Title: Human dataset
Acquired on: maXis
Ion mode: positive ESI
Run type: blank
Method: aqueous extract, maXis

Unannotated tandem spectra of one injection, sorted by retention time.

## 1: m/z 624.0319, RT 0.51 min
622.029 100, 540.005 12, 477.988 5

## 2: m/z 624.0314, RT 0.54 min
622.029 100, 558.015 4, 540.005 12, 477.988 5

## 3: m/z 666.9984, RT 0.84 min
624.022 6, 623.031 18, 622.151 7, 622.026 100, 540.004 15, 455.975 6, 380.321 4, 371.968 5, 285.951 4

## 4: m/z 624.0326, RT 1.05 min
622.029 100, 558.014 4, 540.004 12, 477.987 5

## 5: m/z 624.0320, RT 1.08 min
622.029 100, 558.014 4, 540.004 11, 477.987 4

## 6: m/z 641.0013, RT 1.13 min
619.956 11, 603.081 13, 603.025 9, 602.017 100, 582.013 16, 571.004 9, 562.010 21, 541.009 12, 536.722 11, 530.743 11,
525.139 11, 521.994 13, 486.055 10, 467.291 9, 465.115 11, 455.973 11, 425.924 11, 422.420 12, 414.147 13, 371.975 10,
340.373 13, 332.994 10, 263.292 10, 248.982 10, 208.028 13, 168.970 11, 161.009 15, 152.052 10

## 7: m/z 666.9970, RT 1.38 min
624.024 7, 623.030 20, 622.230 4, 622.025 100, 558.008 6, 540.002 10, 522.341 4, 476.000 5

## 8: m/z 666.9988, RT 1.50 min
627.079 4, 624.032 6, 623.030 21, 622.534 5, 622.130 9, 622.027 100, 603.009 4, 602.023 8, 582.043 4, 562.008 4,
558.023 6, 541.004 6, 540.005 15, 480.231 4, 477.982 6, 445.843 5, 359.359 4, 304.969 4, 283.080 5, 269.936 4,
204.972 8

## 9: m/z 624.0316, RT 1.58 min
622.028 100, 558.014 4, 540.004 13, 477.988 5

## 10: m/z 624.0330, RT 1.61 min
622.029 100, 540.004 12, 477.987 5

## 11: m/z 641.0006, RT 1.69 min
628.134 21, 617.949 18, 603.028 43, 602.017 100, 598.032 19, 582.010 29, 563.004 20, 540.001 39, 498.004 20, 481.112 17,
435.151 21, 433.916 17, 393.974 21, 365.136 24, 364.700 23, 348.003 18, 342.238 18, 313.192 19, 307.993 18, 299.000 34,
290.005 19, 276.874 18, 267.983 19, 248.975 20, 191.017 22, 173.153 24, 148.003 29, 125.991 19

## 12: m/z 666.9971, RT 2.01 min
624.035 5, 623.037 13, 622.026 100, 558.004 4, 540.004 12, 461.179 4, 455.997 6, 317.980 4, 151.913 4

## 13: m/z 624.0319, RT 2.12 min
622.029 100, 540.005 12, 477.987 4

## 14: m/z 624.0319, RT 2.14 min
622.029 100, 558.014 4, 540.004 12, 477.988 5

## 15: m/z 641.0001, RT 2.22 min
623.019 14, 622.026 19, 620.012 13, 603.019 11, 602.018 100, 582.011 12, 518.006 33, 483.937 11, 459.077 13, 457.981 11,
453.985 11, 420.396 14, 391.972 12, 373.960 11, 371.967 11, 350.953 12, 338.999 12, 327.004 11, 316.914 14, 309.135 11,
290.977 15, 288.933 12, 287.937 13, 276.977 11, 272.936 11, 245.935 13, 244.954 12, 142.983 13

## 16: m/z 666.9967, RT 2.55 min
624.055 8, 623.025 20, 622.135 4, 622.025 100, 602.026 5, 558.012 4, 540.003 11, 539.249 4, 393.972 9, 204.966 4

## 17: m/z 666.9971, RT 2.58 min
625.830 6, 623.163 6, 623.028 15, 622.028 100, 583.017 7, 576.274 5, 573.339 6, 566.127 6, 558.035 5, 555.896 5,
540.005 20, 517.031 5, 516.959 5, 437.110 6, 393.967 8, 348.905 5, 343.166 5, 341.228 5, 333.005 6, 332.947 5,
317.226 6, 314.950 6, 313.945 5, 298.849 5, 295.108 7, 226.934 8, 106.903 7, 99.992 5

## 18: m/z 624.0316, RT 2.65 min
622.029 100, 540.004 11, 477.988 5

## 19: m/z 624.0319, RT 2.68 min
622.029 100, 540.004 11, 477.987 5

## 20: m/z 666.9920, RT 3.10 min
623.028 28, 622.026 100, 540.533 6, 540.005 12, 538.008 6, 532.820 5, 520.009 6, 516.168 6, 499.976 5, 475.985 5,
460.752 6, 455.969 7, 430.927 7, 420.001 6, 413.983 7, 406.926 7, 393.967 10, 337.204 6, 331.958 6, 317.998 6,
311.944 6, 275.088 5, 274.933 5, 267.157 5, 261.197 5, 247.249 5, 136.059 5, 114.054 7

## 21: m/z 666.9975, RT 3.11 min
623.118 9, 623.028 37, 622.180 8, 622.027 100, 621.823 8, 615.194 8, 605.432 11, 602.018 14, 584.290 7, 540.001 11,
527.885 8, 520.006 11, 512.894 10, 490.795 7, 478.986 10, 477.191 7, 440.937 7, 404.119 9, 393.972 10, 386.220 7,
341.246 7, 319.059 9, 298.059 7, 296.069 7, 295.935 10, 239.061 8, 188.015 9, 137.986 7

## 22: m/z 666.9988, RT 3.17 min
626.422 6, 623.032 11, 622.026 100, 621.561 7, 614.090 8, 606.038 8, 602.012 12, 583.032 8, 580.658 7, 558.106 8,
542.027 9, 540.009 12, 488.895 7, 477.985 10, 476.020 6, 475.985 6, 463.898 7, 449.144 8, 415.981 8, 414.981 8,
393.956 7, 370.963 7, 358.226 8, 325.937 6, 296.880 7, 274.804 7, 228.984 7, 194.857 7

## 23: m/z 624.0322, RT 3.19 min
622.029 100, 540.004 12, 477.988 5

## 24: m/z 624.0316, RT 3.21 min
622.029 100, 558.015 5, 540.004 13, 477.988 5

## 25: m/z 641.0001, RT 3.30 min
640.998 12, 638.997 13, 637.972 21, 622.989 13, 603.067 30, 603.021 21, 602.154 12, 602.022 100, 585.930 14, 582.010 16,
539.014 13, 518.001 13, 485.136 15, 455.986 18, 437.039 14, 395.131 12, 393.969 14, 356.156 12, 353.946 12, 321.207 12,
309.949 16, 308.262 14, 266.982 15, 250.895 14, 227.962 13, 188.918 15, 158.955 14, 101.992 15

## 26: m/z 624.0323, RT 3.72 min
622.029 100, 558.014 4, 540.004 12, 477.987 5

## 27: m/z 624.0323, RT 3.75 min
622.028 100, 558.014 4, 540.005 13, 477.988 5

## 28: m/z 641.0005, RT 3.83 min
630.993 10, 622.039 18, 619.969 11, 618.795 10, 603.017 18, 602.108 13, 602.021 100, 568.073 11, 562.014 11, 540.003 17,
538.982 10, 503.159 13, 499.986 10, 495.373 10, 487.178 12, 484.864 10, 413.783 10, 393.964 14, 381.109 11, 327.957 12,
312.050 11, 290.923 10, 290.003 11, 270.093 11, 247.059 12, 160.005 10, 144.076 12, 136.060 15

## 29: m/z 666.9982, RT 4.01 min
624.042 5, 623.034 18, 622.109 6, 622.026 100, 614.430 4, 603.028 4, 602.022 7, 558.022 5, 540.972 4, 540.001 12,
538.889 4, 477.988 5, 476.000 4, 405.740 4, 371.212 4, 341.981 5, 329.208 4, 311.968 4, 290.947 4, 272.220 4

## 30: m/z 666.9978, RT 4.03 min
623.023 16, 622.221 5, 622.026 100, 605.491 4, 602.020 8, 601.180 4, 582.059 4, 539.999 11, 485.202 4, 478.421 4,
475.994 7, 450.540 4, 413.977 6, 345.257 4, 341.243 4, 300.877 4, 292.915 4, 204.875 5

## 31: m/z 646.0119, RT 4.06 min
644.116 9, 644.008 100, 621.105 11, 547.181 12, 530.895 15, 517.266 10, 497.721 10, 475.556 9, 473.084 11, 463.000 9,
451.046 9, 434.094 11, 406.781 12, 405.179 10, 385.015 14, 382.900 12, 377.180 12, 347.223 13, 337.175 11, 313.203 12,
292.152 17, 280.928 11, 271.028 16, 266.070 11, 210.051 9, 161.020 10, 155.985 10, 77.041 14

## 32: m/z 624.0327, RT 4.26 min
622.029 100, 540.004 12

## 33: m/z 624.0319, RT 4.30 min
622.029 100, 540.004 12, 477.989 4

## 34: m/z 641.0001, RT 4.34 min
638.990 7, 603.993 7, 603.020 13, 602.019 100, 599.956 7, 565.933 8, 562.015 14, 539.988 8, 538.009 11, 523.937 7,
520.467 9, 518.010 7, 513.942 7, 489.933 7, 466.067 7, 425.379 8, 403.840 9, 393.964 16, 344.190 7, 342.904 7,
338.999 7, 282.993 8, 274.936 7, 252.131 8, 218.959 9, 199.109 9, 172.093 9, 102.056 7

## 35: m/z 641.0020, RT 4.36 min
631.507 15, 619.963 16, 603.026 50, 602.017 100, 598.088 13, 597.952 14, 582.018 19, 578.930 14, 575.201 13, 542.005 22,
539.997 21, 539.016 18, 518.002 17, 501.993 13, 496.515 13, 486.590 14, 482.770 16, 395.084 16, 393.963 16, 386.088 14,
334.934 16, 299.052 14, 297.857 15, 255.135 14, 193.102 13, 191.963 13, 176.063 17, 155.107 16

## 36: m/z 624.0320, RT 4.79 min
622.029 100, 558.015 4, 540.005 13, 477.988 4

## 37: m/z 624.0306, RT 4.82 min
622.029 100, 540.004 11, 477.988 5

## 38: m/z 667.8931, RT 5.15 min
624.034 5, 623.025 20, 622.027 100, 539.999 10, 177.113 5

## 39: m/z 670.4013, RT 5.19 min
624.029 22, 623.103 12, 623.023 71, 622.528 11, 622.144 13, 622.026 100, 621.605 12, 602.023 26, 542.795 11, 540.012 14,
481.338 13, 477.990 17, 471.291 12, 458.834 12, 457.994 13, 456.997 15, 413.985 15, 395.966 12, 393.964 13, 384.005 14,
376.844 11, 296.935 12, 283.171 12, 274.923 13, 252.946 14, 235.237 12, 133.085 18, 131.000 11

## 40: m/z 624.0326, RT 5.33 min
622.029 100, 558.014 5, 540.005 13, 477.988 5

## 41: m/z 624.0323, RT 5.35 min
622.029 100, 540.004 12, 477.988 4

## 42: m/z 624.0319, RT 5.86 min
622.029 100, 540.004 13, 477.988 6

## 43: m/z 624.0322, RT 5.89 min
622.029 100, 540.005 12, 477.986 5

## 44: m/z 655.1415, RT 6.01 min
642.332 10, 535.274 11, 534.749 12, 476.098 11, 361.178 11, 221.135 20, 178.117 12, 177.113 35, 175.095 14, 171.108 10,
168.105 20, 166.095 10, 160.055 13, 155.096 39, 151.098 12, 147.093 12, 146.094 31, 142.090 22, 134.043 10, 133.085 100,
132.076 13, 124.080 24, 117.090 12, 113.057 17, 111.073 10, 102.067 60, 101.925 11, 99.094 15

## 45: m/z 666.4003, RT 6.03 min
624.028 4, 623.026 15, 622.025 100, 540.009 7, 177.111 21, 168.102 9, 166.087 7, 155.101 10, 146.093 13, 144.076 9,
133.086 26, 124.081 11, 102.066 8

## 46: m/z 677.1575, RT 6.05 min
652.564 10, 614.331 9, 559.816 9, 470.575 13, 370.221 9, 255.005 9, 243.153 12, 237.134 11, 221.137 14, 199.124 10,
195.035 10, 177.113 59, 174.073 12, 168.110 20, 166.089 20, 164.101 18, 159.109 17, 158.962 14, 155.101 18, 146.093 19,
146.061 10, 133.086 100, 131.068 14, 124.081 20, 117.108 9, 111.071 11, 102.066 18, 102.026 9

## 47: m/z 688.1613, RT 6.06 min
658.366 7, 657.504 6, 602.026 8, 582.030 10, 539.999 9, 525.297 8, 520.007 7, 393.970 8, 309.191 11, 284.152 7,
283.170 8, 273.001 6, 223.149 6, 221.134 15, 188.108 6, 186.150 8, 185.781 7, 177.110 63, 175.094 7, 168.105 22,
157.087 8, 155.099 29, 146.096 11, 134.092 14, 133.085 100, 124.157 8, 124.079 49, 102.067 63

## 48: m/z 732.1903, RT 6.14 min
626.596 12, 540.039 11, 498.737 10, 415.264 10, 271.134 13, 269.120 10, 232.133 15, 231.122 10, 223.135 10, 221.138 15,
210.113 23, 177.112 79, 175.096 11, 166.093 38, 156.104 11, 155.098 52, 146.093 42, 144.076 10, 143.071 10, 134.091 16,
133.086 100, 131.073 19, 124.080 49, 120.095 10, 117.089 12, 111.072 12, 102.068 64, 99.042 10

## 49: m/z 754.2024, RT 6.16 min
602.010 8, 419.225 5, 254.136 6, 243.150 5, 222.145 6, 221.135 11, 219.114 5, 210.118 7, 190.117 5, 188.103 7,
177.111 51, 175.093 8, 174.072 5, 168.107 7, 166.090 8, 159.092 5, 155.097 24, 146.094 25, 144.078 9, 134.086 6,
133.086 100, 131.069 9, 124.081 20, 117.094 9, 113.061 5, 111.070 9, 102.067 39, 89.060 7

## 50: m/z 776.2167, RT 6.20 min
689.944 11, 681.980 9, 371.228 9, 309.185 9, 283.171 18, 265.158 11, 221.136 20, 219.121 11, 199.126 9, 188.103 12,
181.129 9, 178.117 16, 177.112 45, 175.097 20, 168.105 10, 166.092 19, 155.096 29, 146.094 23, 134.091 14, 133.086 100,
131.069 12, 129.103 12, 124.082 35, 120.082 12, 117.091 11, 113.059 11, 111.079 9, 102.067 18

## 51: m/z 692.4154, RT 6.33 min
675.969 7, 622.027 11, 602.017 22, 540.013 12, 537.317 9, 455.987 13, 309.192 8, 276.152 11, 221.137 10, 210.118 11,
199.119 11, 190.112 9, 188.105 10, 177.110 44, 168.106 15, 166.088 15, 165.945 7, 160.042 11, 159.097 8, 155.098 18,
149.087 7, 146.095 25, 144.077 24, 133.085 100, 131.069 9, 124.079 41, 117.091 9, 102.067 52
